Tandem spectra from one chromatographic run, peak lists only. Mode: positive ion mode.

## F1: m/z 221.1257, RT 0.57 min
Mz = [44.9903, 46.9107, 57.0124, 57.0218, 59.0062, 69.0516, 70.9568, 70.9734, 70.9966, 84.0791, 85.0125, 87.0007, 87.0500, 89.9390, 89.9867, 142.0439, 142.0971, 143.0506, 143.1034];
h = [68, 7, 36, 12, 18, 97, 98, 19, 4, 89, 37, 100, 4, 88, 3, 81, 9, 63, 3];

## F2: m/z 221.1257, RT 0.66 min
Mz = [82.0651, 83.0112, 93.2082, 99.1658, 99.8273, 115.2368, 134.7046, 211.7435];
h = [68, 54, 44, 100, 46, 10, 14, 22];

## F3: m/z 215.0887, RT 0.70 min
Mz = [55.9334, 56.9629, 85.0255, 85.0697, 87.9532, 87.9814, 87.9898, 96.9584, 96.9911, 101.0796, 126.0474, 128.0633, 128.1081];
h = [100, 8, 83, 4, 71, 5, 4, 98, 6, 41, 16, 35, 7];

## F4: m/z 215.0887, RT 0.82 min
Mz = [43.0172, 55.9344, 72.9367, 87.9517, 87.9696, 87.9821, 96.9589, 96.9921, 97.0126, 97.9642, 100.0751, 100.1273, 101.9386, 115.0951, 115.1364, 173.1589, 215.0895];
h = [12, 24, 14, 21, 3, 1, 22, 2, 1, 24, 33, 3, 16, 53, 4, 2, 100];

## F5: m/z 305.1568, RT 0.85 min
Mz = [44.0494, 44.0656, 98.0165, 98.0571, 122.9762, 123.0167, 180.9535, 181.0168, 195.8083];
h = [100, 18, 72, 6, 100, 11, 99, 3, 12];

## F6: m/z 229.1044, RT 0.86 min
Mz = [96.9567, 96.9827, 97.0077, 114.0918, 130.1120, 130.1463, 220.0640];
h = [100, 9, 4, 9, 66, 7, 3];

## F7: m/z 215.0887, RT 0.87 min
Mz = [56.9342, 100.0770, 101.0781, 106.9509, 106.9983, 107.0162, 180.8728];
h = [85, 24, 92, 100, 5, 9, 6];

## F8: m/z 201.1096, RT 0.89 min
Mz = [42.0323, 42.0655, 58.0278, 58.0448, 58.0604, 100.9904, 101.0161, 132.9444, 140.9798, 142.0406, 142.1007];
h = [100, 5, 74, 15, 4, 79, 6, 9, 14, 97, 7];

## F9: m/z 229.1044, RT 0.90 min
Mz = [114.0896, 114.1192, 114.1431, 115.0921, 115.1156, 115.1353, 116.0958, 140.9579, 140.9956, 229.1039];
h = [20, 1, 1, 8, 1, 1, 11, 10, 1, 100];

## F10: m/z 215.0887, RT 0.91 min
Mz = [132.9005, 156.0598, 171.7891, 192.8889, 215.0895];
h = [21, 16, 70, 31, 100];

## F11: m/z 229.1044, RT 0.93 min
Mz = [62.9984, 114.0903, 114.1112, 114.1467, 116.0941, 135.8689, 135.9292, 142.0768, 229.1051];
h = [4, 21, 4, 1, 5, 15, 1, 3, 100];

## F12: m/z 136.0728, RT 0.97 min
Mz = [43.0169, 70.9408, 70.9822, 72.9363, 136.0764];
h = [96, 98, 8, 17, 100];

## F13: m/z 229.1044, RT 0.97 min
Mz = [114.0896, 115.1475, 116.1399, 176.9178, 176.9899];
h = [13, 6, 11, 100, 7];

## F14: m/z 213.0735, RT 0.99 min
Mz = [45.0341, 96.9589, 100.0754, 100.1279, 101.9388, 107.0266, 114.0910, 114.1450, 124.9567, 126.9697, 162.9476, 213.0736];
h = [4, 4, 43, 2, 4, 7, 100, 3, 3, 10, 4, 50];

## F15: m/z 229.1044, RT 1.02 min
Mz = [44.9619, 62.9986, 67.9325, 136.6597, 154.2730, 174.6576];
h = [74, 35, 26, 100, 24, 5];

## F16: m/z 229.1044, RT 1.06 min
Mz = [43.0179, 43.0454, 43.0591, 77.0093, 86.9562, 124.9906, 125.0147, 147.8994, 229.1045];
h = [45, 3, 2, 7, 7, 29, 3, 26, 100];

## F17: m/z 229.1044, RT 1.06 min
Mz = [89.4469, 133.7344, 151.0219, 151.0724, 151.0961];
h = [7, 3, 100, 4, 3];

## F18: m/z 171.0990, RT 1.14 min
Mz = [43.0165, 45.0580, 53.9373, 54.9459, 64.9963, 88.9815, 89.0120, 89.0317, 89.9379, 94.9644, 95.0013, 98.9351, 120.9516, 128.0611];
h = [23, 17, 60, 22, 83, 100, 7, 5, 16, 80, 4, 35, 15, 24];

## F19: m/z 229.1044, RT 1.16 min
Mz = [84.9591, 85.0053, 101.9567, 101.9771];
h = [92, 4, 100, 13];

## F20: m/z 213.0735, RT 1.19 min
Mz = [40.9695, 52.0282, 55.9339, 55.9705, 56.0406, 56.9404, 81.0675, 84.9604, 84.9936, 85.0095, 100.9341, 106.9557, 114.0909, 121.1115, 145.8425];
h = [32, 5, 100, 2, 2, 15, 5, 67, 3, 4, 4, 17, 30, 5, 2];

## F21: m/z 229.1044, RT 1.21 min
Mz = [60.0451, 60.0870, 62.9984, 163.0208, 183.0919, 183.1115, 229.1031];
h = [25, 1, 3, 18, 8, 1, 100];

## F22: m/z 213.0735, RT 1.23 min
Mz = [40.9689, 45.0329, 45.0666, 55.9339, 55.9719, 56.9419, 58.0001, 62.9989, 63.0251, 84.9588, 96.9595, 100.9313, 131.9709];
h = [10, 29, 2, 100, 7, 20, 3, 27, 2, 25, 31, 8, 7];

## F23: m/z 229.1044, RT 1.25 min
Mz = [45.0320, 88.9539, 105.0676, 105.0883, 105.1106];
h = [10, 67, 100, 15, 4];

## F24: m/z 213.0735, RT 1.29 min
Mz = [45.0329, 45.0659, 55.9327, 55.9729, 62.9994, 63.0286, 72.9356, 84.0009, 84.0404, 84.9587, 99.9577, 120.9551, 121.9527, 121.9723];
h = [37, 2, 100, 3, 75, 3, 9, 24, 2, 8, 31, 4, 11, 3];

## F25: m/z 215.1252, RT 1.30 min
Mz = [45.0335, 45.0643, 60.0428, 100.0754, 100.1046, 100.1253, 101.9390, 116.1050, 132.9037, 132.9283, 140.9574, 149.0286, 207.8992, 215.1246];
h = [37, 3, 23, 56, 2, 3, 13, 14, 14, 2, 17, 7, 2, 100];

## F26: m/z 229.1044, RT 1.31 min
Mz = [85.6065];
h = [100];

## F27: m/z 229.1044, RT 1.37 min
Mz = [96.9369, 96.9549, 128.1086, 210.8293];
h = [40, 7, 100, 10];

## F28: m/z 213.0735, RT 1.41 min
Mz = [43.0180, 62.9990, 63.0149, 63.0286, 141.0713, 141.1145];
h = [58, 100, 15, 9, 92, 9];

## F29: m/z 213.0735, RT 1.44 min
Mz = [41.0383, 41.0653, 55.9349, 62.9990, 84.9590, 140.0471, 140.0781, 163.1974, 191.0844];
h = [82, 3, 100, 13, 43, 92, 7, 9, 17];

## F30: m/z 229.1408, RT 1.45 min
Mz = [43.0174, 43.0412, 53.9387, 53.9751, 153.0735, 155.0155];
h = [77, 5, 100, 3, 8, 5];

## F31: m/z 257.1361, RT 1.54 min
Mz = [81.0701, 99.0621, 105.0343, 227.1599];
h = [100, 23, 84, 35];

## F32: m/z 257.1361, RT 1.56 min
Mz = [43.0183, 67.0525, 94.0976, 95.0836, 107.0457, 122.0986, 160.9918, 161.0386, 171.1029, 195.0045, 245.0023, 253.1774];
h = [34, 31, 7, 5, 31, 21, 100, 7, 16, 22, 17, 6];

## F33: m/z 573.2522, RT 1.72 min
Mz = [67.0528, 99.0422, 183.0647, 253.1047, 271.1143, 325.1259, 343.1354, 344.1393, 413.1767, 475.2081, 485.1991, 486.2005, 501.2293, 502.2328, 573.2514];
h = [1, 1, 1, 1, 3, 2, 21, 1, 1, 1, 3, 1, 14, 1, 100];

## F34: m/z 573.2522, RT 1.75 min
Mz = [55.0167, 99.0433, 253.1031, 271.1152, 325.1239, 343.1359, 344.1390, 485.1988, 501.2299, 502.2361, 573.2514];
h = [1, 2, 2, 2, 1, 21, 1, 1, 11, 1, 100];

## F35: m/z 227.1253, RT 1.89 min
Mz = [40.9685, 55.0540, 55.0826, 56.0567, 70.9799, 71.0445, 128.0613, 132.9945, 133.0476, 141.0713, 171.0793, 171.1147, 202.8775];
h = [45, 55, 2, 15, 67, 3, 9, 64, 4, 14, 100, 79, 10];

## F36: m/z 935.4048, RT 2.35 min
Mz = [399.1414, 399.1776, 559.2153, 560.2188, 935.4037];
h = [4, 54, 100, 4, 11];

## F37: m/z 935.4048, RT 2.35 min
Mz = [83.0487, 211.0725, 233.0802, 237.0874, 255.0991, 259.0960, 271.0935, 277.1063, 299.0885, 311.1250, 333.1336, 355.1516, 377.1595, 399.1413, 399.1777, 400.1807, 499.1938, 559.2156, 560.2206];
h = [9, 3, 2, 3, 6, 4, 3, 10, 10, 7, 3, 5, 8, 23, 100, 4, 21, 50, 4];

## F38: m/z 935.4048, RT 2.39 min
Mz = [399.1411, 399.1766, 559.2148, 559.3386, 935.4070];
h = [27, 47, 100, 2, 9];

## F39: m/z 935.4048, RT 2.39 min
Mz = [83.0492, 161.0947, 193.0620, 231.0990, 259.0960, 271.0945, 277.1074, 295.1193, 299.0891, 311.1234, 377.1588, 397.1555, 398.2434, 399.1424, 399.1771, 399.2446, 400.1426, 417.1499, 438.1970, 499.1940, 500.1975, 559.2158];
h = [12, 8, 7, 11, 9, 5, 12, 10, 11, 6, 5, 12, 8, 54, 100, 9, 8, 5, 7, 46, 6, 65];

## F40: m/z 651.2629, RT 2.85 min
Mz = [161.0966, 189.0904, 205.0862, 231.0993, 233.0816, 249.1111, 255.0984, 259.0972, 277.1072, 295.1186, 299.0880, 355.1877, 377.1956, 399.2135, 421.2217, 443.2041, 503.2253, 504.2272, 651.2628];
h = [2, 5, 3, 2, 3, 3, 3, 2, 16, 2, 6, 2, 9, 5, 11, 15, 100, 6, 21];

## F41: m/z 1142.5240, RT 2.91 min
Mz = [547.2511, 548.2548, 617.2571, 618.2603, 619.2636, 1142.5220];
h = [5, 6, 83, 100, 4, 44];

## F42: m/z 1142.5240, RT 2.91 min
Mz = [111.0408, 195.0777, 196.0805, 281.1141, 325.1418, 341.1354, 369.1308, 371.1458, 372.1490, 387.1406, 457.1823, 458.1864, 469.1826, 470.1865, 517.2047, 518.2069, 557.2346, 558.2387, 617.2568, 618.2599, 619.2618];
h = [2, 4, 2, 10, 2, 3, 4, 14, 5, 3, 14, 8, 4, 4, 6, 5, 14, 13, 83, 100, 4];

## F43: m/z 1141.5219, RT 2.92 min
Mz = [195.0778, 237.0886, 281.1147, 369.1308, 371.1467, 387.1412, 457.1836, 469.1830, 517.2047, 557.2362, 617.2567, 618.2598];
h = [5, 2, 6, 4, 10, 4, 13, 5, 7, 17, 100, 5];

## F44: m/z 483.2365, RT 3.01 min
Mz = [62.0586, 172.0831, 193.0467, 223.0635, 224.0661, 225.0606, 260.0965, 281.0497, 282.0480, 297.0803, 329.0952, 330.0117, 330.1077, 331.1136, 355.1805, 356.0684, 375.1782, 430.0890, 431.0874, 483.2354];
h = [1, 1, 1, 2, 5, 1, 1, 4, 1, 2, 2, 1, 12, 31, 2, 1, 2, 6, 3, 100];

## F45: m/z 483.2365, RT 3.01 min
Mz = [193.0850, 203.0314, 203.0685, 207.0323, 223.0661, 225.0430, 225.0620, 230.0537, 282.0489, 325.1769, 329.0948, 330.1071, 331.0529, 331.1150, 331.1862, 332.1182, 342.0158, 355.1859, 356.0676, 430.0895, 453.2247, 483.2363];
h = [4, 21, 9, 5, 6, 3, 3, 6, 4, 7, 3, 73, 3, 100, 6, 9, 7, 4, 4, 7, 3, 21];

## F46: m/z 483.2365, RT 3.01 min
Mz = [43.0536, 73.0463, 74.0447, 122.0722, 139.9790, 149.0618, 162.0651, 186.2195, 189.1249, 203.0302, 203.0606, 207.0313, 208.0337, 230.0501, 254.1276, 267.9993, 281.0518, 282.0506, 307.0636, 329.0995, 359.1482, 481.7078];
h = [19, 32, 11, 17, 14, 14, 11, 16, 5, 100, 13, 41, 17, 5, 20, 19, 42, 40, 9, 5, 14, 9];

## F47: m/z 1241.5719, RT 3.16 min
Mz = [189.0907, 237.0884, 253.0832, 255.0975, 281.0777, 341.1357, 369.1302, 381.2032, 387.1412, 429.1511, 469.1813, 471.1988, 472.2009, 513.2454, 531.2187, 571.2515, 572.2559, 573.2664, 631.2722, 632.2754, 633.2872, 634.2908];
h = [3, 4, 2, 5, 3, 4, 19, 3, 4, 3, 2, 8, 3, 36, 5, 10, 3, 30, 76, 19, 100, 6];

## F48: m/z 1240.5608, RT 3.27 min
Mz = [630.3364, 631.2722, 632.2748, 632.3984, 633.2858, 1240.5557];
h = [2, 87, 100, 2, 10, 66];

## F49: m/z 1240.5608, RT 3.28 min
Mz = [83.0495, 111.0437, 125.0575, 279.1209, 282.0838, 295.1297, 310.1471, 341.1346, 383.1440, 387.1403, 470.1834, 471.1985, 472.2033, 531.2144, 532.2241, 571.2502, 572.2509, 631.2711, 631.3633, 632.2745, 633.2827, 635.2960];
h = [4, 2, 3, 2, 3, 5, 3, 4, 3, 2, 4, 9, 12, 2, 5, 12, 11, 100, 3, 97, 10, 2];

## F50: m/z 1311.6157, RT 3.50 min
Mz = [161.0969, 369.1322, 387.1404, 485.2146, 513.2464, 573.2673, 574.2718, 585.2664, 629.2939, 645.2880, 646.2885, 689.3149, 690.3174];
h = [3, 3, 6, 4, 11, 100, 2, 2, 3, 24, 2, 95, 4];

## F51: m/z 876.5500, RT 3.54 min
Mz = [143.0853, 217.0861, 231.1013, 259.0967, 277.1067, 319.1544, 347.1486, 365.1601, 375.1801, 447.2022, 463.2337, 464.2365, 523.2549, 524.2571, 563.2851];
h = [5, 3, 3, 5, 4, 3, 7, 2, 2, 7, 100, 4, 84, 4, 12];

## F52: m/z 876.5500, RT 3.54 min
Mz = [83.0487, 99.0803, 143.0850, 161.0956, 171.0804, 189.0907, 199.0758, 205.0860, 213.0911, 215.1059, 217.0860, 231.1013, 259.0967, 259.1692, 277.1075, 319.1547, 347.1490, 349.1642, 365.1596, 447.2016, 463.2335, 523.2534];
h = [11, 7, 19, 8, 4, 8, 6, 5, 4, 6, 14, 17, 22, 8, 24, 15, 20, 6, 11, 9, 100, 9];

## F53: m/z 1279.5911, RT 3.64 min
Mz = [237.0876, 309.1457, 381.1302, 481.1823, 485.2138, 497.2139, 545.2366, 557.2357, 585.2664, 597.2672, 645.2879, 646.2885, 657.2878, 658.2922];
h = [2, 5, 3, 3, 5, 9, 2, 4, 6, 11, 53, 2, 100, 5];

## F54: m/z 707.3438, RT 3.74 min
Mz = [189.0904, 197.1335, 211.1487, 239.1439, 257.1531, 267.1397, 271.1691, 271.2518, 272.1726, 285.1472, 299.1633, 300.1644, 313.1434, 314.1464, 317.1733, 327.1580, 345.1676, 355.1173, 365.2300, 545.3979, 647.3028, 707.3348];
h = [3, 4, 17, 10, 4, 5, 100, 3, 3, 14, 11, 2, 79, 4, 5, 14, 12, 3, 3, 3, 3, 7];

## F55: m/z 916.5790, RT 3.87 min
Mz = [83.0491, 143.0845, 217.0857, 231.1007, 259.0963, 277.1057, 280.2630, 319.1542, 347.1492, 365.1598, 433.1870, 447.2007, 477.2482, 478.2518, 491.2640, 537.2692, 538.2714, 551.2853, 577.3011, 916.5749];
h = [3, 5, 3, 3, 6, 5, 3, 5, 5, 2, 3, 7, 100, 5, 19, 97, 4, 26, 17, 3];

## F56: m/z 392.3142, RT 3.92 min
Mz = [81.0177, 88.0436, 108.0427, 150.0870, 164.1044, 178.1186, 189.0091, 192.1354, 207.1571, 220.1670, 221.1750, 222.1837, 238.1770, 240.0541, 247.1889, 250.1779, 262.1764, 264.1927, 275.1866, 276.1920, 374.3015, 392.3129];
h = [14, 1, 1, 3, 2, 3, 1, 4, 1, 4, 26, 4, 2, 1, 1, 11, 4, 4, 1, 28, 14, 100];

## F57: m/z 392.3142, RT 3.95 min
Mz = [81.0183, 94.0267, 108.0406, 109.0500, 150.0895, 164.1045, 165.1096, 178.1181, 192.1360, 207.1595, 220.1671, 221.1745, 222.1454, 222.1828, 236.1607, 250.1759, 262.1770, 263.1790, 276.1935, 332.2563, 374.3032, 392.3132];
h = [8, 4, 1, 1, 2, 1, 1, 1, 1, 4, 4, 9, 1, 2, 6, 4, 24, 1, 17, 1, 14, 100];

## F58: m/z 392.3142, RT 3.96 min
Mz = [81.0187, 81.0515, 94.0259, 104.8753, 136.0737, 164.1029, 261.2514, 262.1750, 276.1974];
h = [100, 6, 31, 7, 4, 10, 2, 24, 10];

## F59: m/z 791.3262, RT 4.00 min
Mz = [55.0545, 83.0489, 291.1227, 411.2138, 455.2008, 457.2209, 647.2824, 747.3351, 747.4648, 748.3385, 791.3248];
h = [2, 11, 18, 17, 3, 6, 3, 88, 3, 6, 100];

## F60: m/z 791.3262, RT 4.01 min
Mz = [55.0536, 83.0492, 83.0928, 199.1470, 291.1225, 297.1808, 341.1722, 411.2145, 411.3159, 412.2169, 455.2031, 457.2190, 647.2823, 747.3358];
h = [12, 78, 3, 2, 8, 2, 4, 100, 3, 6, 3, 8, 24, 4];

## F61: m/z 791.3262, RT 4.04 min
Mz = [55.0532, 83.0488, 291.1227, 411.2122, 457.2197, 647.2845, 747.3321, 747.4741, 748.3361, 791.3240];
h = [3, 14, 20, 20, 2, 3, 100, 2, 7, 78];

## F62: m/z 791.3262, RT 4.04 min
Mz = [55.0536, 83.0488, 84.0509, 291.1247, 411.2138, 411.3156, 412.2203, 457.2195, 647.2817, 747.3339];
h = [10, 65, 3, 7, 100, 3, 3, 8, 20, 4];

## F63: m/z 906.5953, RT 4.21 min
Mz = [83.0486, 143.0850, 231.1008, 259.0969, 277.1064, 319.1535, 347.1481, 365.1595, 447.2021, 491.2639, 492.2669, 551.2857, 552.2892, 591.3158];
h = [2, 4, 2, 6, 5, 6, 7, 2, 8, 99, 4, 100, 3, 12];

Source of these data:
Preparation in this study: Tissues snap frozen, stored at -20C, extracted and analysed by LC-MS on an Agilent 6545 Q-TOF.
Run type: standard
Material: thapsigargicin
Data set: Thapsia Chemical Defense
Keywords: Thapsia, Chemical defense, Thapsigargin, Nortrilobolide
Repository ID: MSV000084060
